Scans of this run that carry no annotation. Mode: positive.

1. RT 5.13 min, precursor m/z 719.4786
702.4449:1.00
219.1738:0.97
719.4800:0.97
184.0728:0.75
616.4058:0.34
496.2812:0.12
697.5186:0.05
646.3922:0.04
675.5402:0.04
465.3427:0.04
203.1440:0.02
185.0783:0.02
620.3406:0.02
683.5486:0.02
682.4881:0.02
124.9997:0.02
681.5427:0.01
514.4455:0.01

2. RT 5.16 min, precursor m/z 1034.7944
697.5193:1.00
1034.7841:0.79
698.5186:0.12
638.4576:0.09
413.2642:0.05
412.3704:0.04
644.2869:0.04
999.7191:0.03
973.0831:0.03
1004.6018:0.03
643.2899:0.03
514.4550:0.03
639.4559:0.02
993.9617:0.02
414.3908:0.02
413.3956:0.02
1013.9897:0.02
982.1274:0.02
917.6828:0.01
822.4807:0.01
713.5085:0.01
981.8112:0.01
974.7569:0.01
974.6027:0.01
235.1924:0.01
104.1039:0.01
864.4621:0.01

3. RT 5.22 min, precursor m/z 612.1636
281.0515:1.00
612.1653:0.88
355.0695:0.88
297.0829:0.53
595.1339:0.29
223.0636:0.24
207.0312:0.13
373.0811:0.10
299.0604:0.09
266.9964:0.08
371.0982:0.07
191.0013:0.02
280.1589:0.02
248.9852:0.02
265.0223:0.02
577.1133:0.01
73.0495:0.01

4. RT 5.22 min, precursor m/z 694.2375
694.2434:1.00
579.5307:0.96
100.1129:0.47
407.2532:0.12
677.5150:0.04
74.1029:0.04
219.1729:0.03
621.3152:0.02
220.1864:0.02
155.0102:0.02
55.0606:0.02

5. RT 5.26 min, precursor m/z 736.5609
678.5060:1.00
736.5516:0.36
184.0732:0.17
621.3464:0.01
540.4669:0.01
664.4673:0.01

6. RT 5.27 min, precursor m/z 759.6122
701.5574:1.00
184.0734:0.26
683.5495:0.01

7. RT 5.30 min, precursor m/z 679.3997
679.3957:1.00
184.0732:0.12
59.0626:0.06
621.3458:0.06
185.0755:0.02
677.2409:0.01
619.1850:0.01
125.0004:0.01

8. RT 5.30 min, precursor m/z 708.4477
708.4429:1.00
621.3462:0.50
88.1129:0.09
649.4963:0.06
525.5029:0.04
495.4918:0.01
524.5021:0.01
648.4789:0.01
415.1802:0.01
225.0698:0.01
88.0776:0.01
649.5416:0.01
184.0782:0.01

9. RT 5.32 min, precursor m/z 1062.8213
723.5364:1.00
701.5580:0.55
724.5399:0.30
700.5463:0.17
725.5410:0.11
699.5408:0.07
540.4822:0.07
664.4830:0.06
1032.6168:0.06
664.4555:0.05
184.0697:0.04
804.0737:0.04
1004.5923:0.03
104.1089:0.03
1042.3318:0.02
1004.6349:0.02
700.4739:0.02
699.5148:0.01
697.4868:0.01
655.4418:0.01

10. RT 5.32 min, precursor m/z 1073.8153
723.5389:1.00
1073.8151:0.78
664.4682:0.12
724.5450:0.07
540.4730:0.03
665.4644:0.02
721.2094:0.01
697.5204:0.01
582.2513:0.01
583.2418:0.01

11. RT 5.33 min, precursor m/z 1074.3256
1074.3094:1.00
723.5388:0.98
724.5402:0.51
664.4663:0.19
665.4664:0.10
540.4724:0.06
541.4747:0.02
1014.4616:0.02
721.2852:0.01
699.5441:0.01

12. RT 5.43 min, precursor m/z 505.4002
505.4003:1.00
59.0637:0.62
406.2411:0.07
470.3745:0.06
413.2538:0.05
445.3682:0.04
100.1138:0.03
221.0797:0.03
447.3825:0.03
404.2255:0.02
219.1710:0.02
447.3975:0.01
59.0914:0.01
117.0375:0.01

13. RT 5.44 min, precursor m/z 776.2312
776.2318:1.00
371.1018:0.80
355.0697:0.67
445.1209:0.46
429.0889:0.44
281.0510:0.33
741.1956:0.32
503.1082:0.31
341.0184:0.28
297.0822:0.13
223.0639:0.13
266.9988:0.12
519.1392:0.11
389.1131:0.06
415.0377:0.06
207.0315:0.04
221.0828:0.03
147.0656:0.02
725.1644:0.02
184.0723:0.01
149.0441:0.01
315.0929:0.01
73.0478:0.01
326.9665:0.01
593.1572:0.01
167.0551:0.01

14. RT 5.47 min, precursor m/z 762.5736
704.5222:1.00
762.5761:0.71
184.0724:0.24
621.4836:0.06
689.5603:0.03
712.5308:0.02
502.3295:0.01
745.5585:0.01
337.2661:0.01
711.5298:0.01
311.3133:0.01
186.0758:0.01
338.2806:0.01
727.5433:0.01

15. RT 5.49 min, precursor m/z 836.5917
778.5353:1.00
836.5878:0.43
184.0728:0.10
651.5338:0.04

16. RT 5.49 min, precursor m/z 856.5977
798.5665:1.00
184.0726:0.27
796.5179:0.11
59.0636:0.07
755.5466:0.06
757.5419:0.06
711.4852:0.04
826.5178:0.04
713.4774:0.04
673.5350:0.04
825.5090:0.03
713.5484:0.03
631.4211:0.03
185.0794:0.03
652.4619:0.03
753.5448:0.02
711.5371:0.02
820.5504:0.02
712.5020:0.02
712.5352:0.02

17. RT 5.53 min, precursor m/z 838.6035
780.5525:1.00
838.5927:0.44
184.0732:0.11
753.5266:0.03

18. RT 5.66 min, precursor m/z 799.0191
799.0119:1.00
184.0713:0.60
753.5331:0.27
737.5427:0.21
769.0392:0.20
747.0151:0.18
752.5331:0.14
614.0822:0.09
526.3328:0.09
554.4934:0.08
792.4689:0.08
519.4826:0.07
713.5577:0.06
700.2848:0.06
614.5238:0.05
739.4657:0.04
693.4572:0.04
616.1896:0.04
502.3326:0.03
462.9857:0.03
391.2800:0.03
104.1070:0.02
795.6327:0.02
778.5508:0.02
699.2469:0.02
694.4667:0.02
149.0250:0.02

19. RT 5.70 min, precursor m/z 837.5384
577.5182:1.00
779.5410:0.95
752.5232:0.45
777.4956:0.26
778.5315:0.26
579.5376:0.22
652.5345:0.19
693.4390:0.13
601.5180:0.13
184.0733:0.12
820.5795:0.12
720.4586:0.10
596.4698:0.09
720.4826:0.07
820.5140:0.06
725.5591:0.06
819.6115:0.06
719.4695:0.06
754.5463:0.06
654.5883:0.05
569.4559:0.05
603.5182:0.05
654.5532:0.05
607.5532:0.05
696.4979:0.05
609.5159:0.04
733.5234:0.04
654.4990:0.04

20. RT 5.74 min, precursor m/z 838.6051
780.5522:1.00
838.6060:0.26
184.0724:0.11

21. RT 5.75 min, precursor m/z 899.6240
899.6285:1.00
839.5259:0.19
757.5561:0.15
839.5565:0.15
756.5546:0.13
855.5690:0.12
839.4861:0.10
725.5377:0.06
855.5463:0.06
533.2707:0.04
725.5634:0.03
782.5668:0.03
725.5844:0.03
100.1175:0.03
838.5295:0.03
800.5992:0.02
778.5116:0.02
839.5990:0.01
800.5713:0.01
184.0714:0.01
781.5450:0.01
100.1118:0.01
601.2375:0.01
558.3057:0.01
477.3202:0.01
869.5311:0.01
779.5596:0.01
184.0824:0.01

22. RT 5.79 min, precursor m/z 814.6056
756.5532:1.00
184.0736:0.13
755.4597:0.01
627.5247:0.01
631.4634:0.01

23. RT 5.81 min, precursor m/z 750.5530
750.5601:1.00
184.0732:0.20
703.5805:0.05
703.5573:0.02
609.5041:0.02
578.5181:0.01
542.4880:0.01
748.1592:0.01
185.0697:0.01

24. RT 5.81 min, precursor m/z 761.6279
703.5732:1.00
184.0729:0.26
685.5640:0.01

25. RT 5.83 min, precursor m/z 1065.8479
703.5704:1.00
725.5534:0.65
1065.8398:0.51
184.0724:0.12
666.4775:0.12
542.4886:0.02
685.5702:0.02
701.3291:0.01
726.5557:0.01

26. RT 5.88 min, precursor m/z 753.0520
725.5550:1.00
703.5726:0.77
184.0734:0.56
753.0501:0.50
666.4805:0.25
542.4948:0.15
619.4702:0.14
743.4565:0.13
726.5591:0.11
727.5618:0.06
667.4879:0.05
668.4841:0.04
706.5588:0.04
524.3145:0.03
723.0430:0.03
595.4658:0.03
720.4610:0.03
543.4913:0.03
704.5822:0.03
726.5859:0.03
597.4764:0.03
705.5895:0.03
750.6315:0.03
707.5583:0.02
596.4656:0.02
693.4559:0.02
478.3344:0.02
611.4781:0.02

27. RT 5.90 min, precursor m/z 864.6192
806.5691:1.00
864.6183:0.28
184.0730:0.10

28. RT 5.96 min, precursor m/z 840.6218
782.5690:1.00
840.6130:0.28
184.0732:0.12

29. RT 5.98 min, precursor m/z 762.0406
762.0436:1.00
184.0727:0.05
599.5057:0.04
573.4845:0.04
703.5640:0.03
703.5862:0.03
546.5253:0.03
500.3047:0.03
502.3389:0.03
757.5280:0.03
478.3250:0.02
703.4752:0.02
621.4846:0.02
528.5288:0.02
744.5398:0.02
732.5126:0.02
708.4605:0.02
520.4944:0.02
633.9486:0.02
745.5551:0.02
502.3165:0.02
500.3251:0.01
756.5453:0.01
185.0768:0.01
725.5578:0.01
678.4257:0.01
579.4777:0.01
577.5190:0.01

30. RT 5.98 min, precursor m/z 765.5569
765.5456:1.00
624.5062:0.49
707.5411:0.27
184.0730:0.11
623.5023:0.04
706.5435:0.02
185.0753:0.02
337.2728:0.02
751.5790:0.02
752.5767:0.01
338.2787:0.01
693.4996:0.01
580.5399:0.01
726.5573:0.01
757.5834:0.01
622.4991:0.01
692.4971:0.01
725.5573:0.01
763.0920:0.01

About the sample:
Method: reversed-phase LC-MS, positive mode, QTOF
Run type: pooled QC
Project: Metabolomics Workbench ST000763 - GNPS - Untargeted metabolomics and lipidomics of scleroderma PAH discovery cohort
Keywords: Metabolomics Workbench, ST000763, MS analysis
